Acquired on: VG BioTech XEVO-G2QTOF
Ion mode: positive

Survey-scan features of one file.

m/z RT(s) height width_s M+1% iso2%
112.018 326 5.5e2 1 - -
609.157 326 6.5e2 1 - -
609.167 327 5.1e2 2 - -
566.225 327 3.7e2 2 - -
513.220 327 6.1e2 1 - -
487.197 328 6.4e2 1 - -
111.020 328 8.2e2 6 - -
690.217 328 6.9e2 1 - -
678.251 328 5.3e2 1 - -
466.267 328 1.0e3 1 - -
638.198 328 5.9e2 2 - -
163.039 328 4.1e2 4 - -
511.199 329 5.6e2 1 - -
607.142 329 3.8e2 1 - -
207.063 329 3.5e2 1 - -
691.225 329 5.6e2 2 - -
249.187 329 4.8e2 1 - -
513.242 330 3.7e2 2 - -
611.183 330 3.9e2 0 - -
674.230 330 5.3e2 1 - -
249.181 330 4.5e2 1 - -
593.173 330 8.9e2 2 - -
690.233 330 5.1e2 1 - -
513.221 330 4.4e2 1 - -
591.153 330 3.9e2 1 - -
566.219 331 3.7e2 1 - -
510.180 331 6.6e2 2 - -
628.152 331 3.7e2 1 - -
530.203 331 3.7e2 1 - -
249.185 331 8.0e2 2 - -
1251.309 331 3.7e2 1 - -
511.197 331 5.8e2 1 - -
1053.382 331 5.0e2 1 - -
593.166 331 4.9e2 1 - -
139.113 331 3.9e2 2 - -
568.220 331 8.1e2 3 - -
1170.361 331 6.7e2 1 - -
163.040 331 4.2e2 2 - -
1169.328 331 4.2e2 2 - -
1153.381 331 4.1e2 1 - -
499.196 332 7.7e2 3 - -
667.184 332 6.6e2 3 38 -
763.139 332 5.1e2 2 - -
547.211 332 5.3e2 3 - -
511.204 332 3.7e2 1 - -
628.171 332 4.9e2 1 - -
526.270 332 4.2e2 2 - -
259.205 332 4.3e2 2 - -
630.272 332 3.8e2 3 - -
1053.377 333 5.7e2 1 - -
547.200 333 3.7e2 1 - -
1153.352 333 9.7e2 3 - -
511.189 333 4.4e2 2 - -
1170.372 333 6.3e2 1 - -
481.187 333 4.7e2 2 - -
630.281 333 5.0e2 1 - -
609.156 334 6.4e2 1 - -
761.123 334 3.9e2 1 - -
765.133 334 3.5e2 1 - -
510.191 334 8.5e2 2 - -
547.198 334 4.0e2 2 - -
499.199 334 8.6e2 3 - -
259.205 335 3.7e2 1 - -
511.196 335 4.5e2 3 - -
568.220 335 3.7e2 1 - -
609.152 335 7.3e2 3 37 14
1151.328 335 5.1e2 1 - -
524.258 335 4.2e2 1 - -
672.212 335 6.2e2 2 - -
667.196 335 5.2e2 1 26 -
627.166 335 9.9e2 1 - -
609.142 335 4.8e2 1 - -
763.123 335 4.1e2 3 - -
511.186 335 3.6e2 1 - -
510.188 335 5.0e2 1 - -
499.198 336 7.0e2 0 - -
163.040 336 3.9e2 2 - -
656.221 337 8.5e2 2 - -
181.125 337 3.8e2 2 - -
656.214 338 9.6e2 2 28 -
691.258 338 5.7e2 2 31 -
712.187 338 5.3e2 2 - -
626.172 338 4.6e2 1 - -
163.037 338 3.6e2 2 - -
691.246 338 3.6e2 2 - -
181.120 338 4.2e2 1 - -
677.237 339 6.1e2 3 - -
607.156 339 8.9e2 2 - -
588.263 339 6.6e2 2 - -
608.148 339 4.4e2 1 - -
169.978 340 4.1e2 3 - -
676.224 340 6.3e2 1 - -
1289.843 340 3.6e2 1 - -
158.961 341 1.1e3 11 - -
499.198 341 5.3e2 4 - -
163.040 341 3.8e2 2 - -
511.194 341 6.0e2 2 - -
499.190 341 5.6e2 1 - -
529.205 342 4.1e2 1 43 -
704.269 342 4.0e2 2 - -
539.192 342 6.2e2 2 - -
704.259 342 4.8e2 2 - -
646.270 343 5.1e2 3 60 -
618.320 343 4.6e2 3 - -
529.208 343 7.3e2 2 - -
638.320 343 6.1e2 3 - -
618.312 343 5.8e2 3 - -
528.199 343 7.4e2 3 51 -
557.199 343 4.5e2 3 - -
511.200 343 6.0e2 3 - -
618.299 343 4.9e2 2 - -
495.197 343 6.1e2 2 - -
110.020 345 4.9e2 3 - -
503.211 345 7.7e2 2 - -
112.018 345 5.1e2 7 - -
547.196 346 4.2e2 2 - -
503.211 346 6.8e2 2 38 -
676.241 346 3.7e2 4 - -
163.038 346 4.1e2 1 - -
598.216 346 6.1e2 1 - -
691.229 347 5.6e2 2 - -
599.214 347 3.6e2 1 - -
509.186 347 5.5e2 2 - -
599.202 347 6.3e2 3 25 -
111.020 348 1.0e3 12 - -
153.130 348 3.6e2 1 - -
611.164 348 4.0e2 1 - -
529.199 349 7.2e2 1 - -
612.179 349 5.0e2 1 - -
651.196 349 4.3e2 1 - -
675.240 349 3.9e2 1 - -
749.129 350 4.0e2 1 - -
747.143 350 7.1e2 1 - -
651.205 350 3.7e2 1 - -
690.220 350 4.1e2 1 - -
1040.414 350 4.2e2 0 - -
531.215 350 7.3e2 1 23 -
747.137 350 6.1e2 1 - -
1121.332 351 4.1e2 1 - -
651.188 351 6.9e2 2 - -
1141.367 351 4.1e2 1 - -
1022.394 351 6.8e2 1 - -
1121.370 351 6.2e2 1 - -
459.165 351 9.3e2 5 - -
1218.297 351 4.3e2 1 - -
749.121 351 3.9e2 1 - -
613.169 352 4.3e2 2 - -
497.239 352 8.6e2 3 - -
459.158 352 7.2e2 2 - -
513.201 352 7.1e2 1 - -
612.190 352 5.1e2 1 - -
1022.374 352 4.6e2 1 - -
249.185 352 7.2e2 2 - -
1218.329 352 7.1e2 1 - -
1121.403 352 3.7e2 1 - -
493.188 352 6.3e2 3 - -
747.147 352 6.3e2 1 - -
1022.407 352 6.5e2 2 - -
749.133 352 4.7e2 1 - -
1218.320 352 8.0e2 2 61 -
1121.358 352 9.7e2 4 - -
1022.391 353 7.8e2 2 - -
465.187 353 3.6e2 1 - -
1218.343 353 5.2e2 2 - -
591.159 353 4.7e2 3 - -
597.200 353 3.8e2 1 - -
651.188 353 8.5e2 1 - -
747.136 353 8.4e2 3 - -
613.174 353 4.0e2 2 - -
1217.296 353 7.0e2 2 - -
531.206 353 4.9e2 1 - -
651.197 353 9.9e2 5 45 11
1141.368 354 4.0e2 1 - -
745.141 354 3.9e2 4 - -
591.153 354 3.7e2 1 - -
493.179 354 3.8e2 2 - -
163.039 354 4.8e2 5 - -
513.207 354 4.5e2 2 - -
1021.376 354 8.6e2 1 - -
691.227 354 5.8e2 1 - -
660.247 354 5.4e2 2 43 -
531.215 354 4.7e2 1 - -
632.288 354 5.8e2 1 - -
749.110 354 4.1e2 1 - -
691.235 355 8.2e2 1 - -
527.191 355 4.2e2 1 - -
691.223 355 8.7e2 2 - -
672.221 355 5.2e2 1 - -
749.121 355 4.8e2 1 - -
672.209 355 6.2e2 3 62 -
1140.383 355 3.5e2 1 - -
485.204 356 8.6e2 2 - -
1140.356 356 4.5e2 1 - -
459.163 356 4.2e2 2 - -
672.199 356 5.3e2 1 - -
632.286 356 3.8e2 1 - -
301.216 357 7.9e2 3 - -
651.186 357 4.2e2 1 - -
1138.391 357 8.2e2 1 - -
563.209 357 6.9e2 1 - -
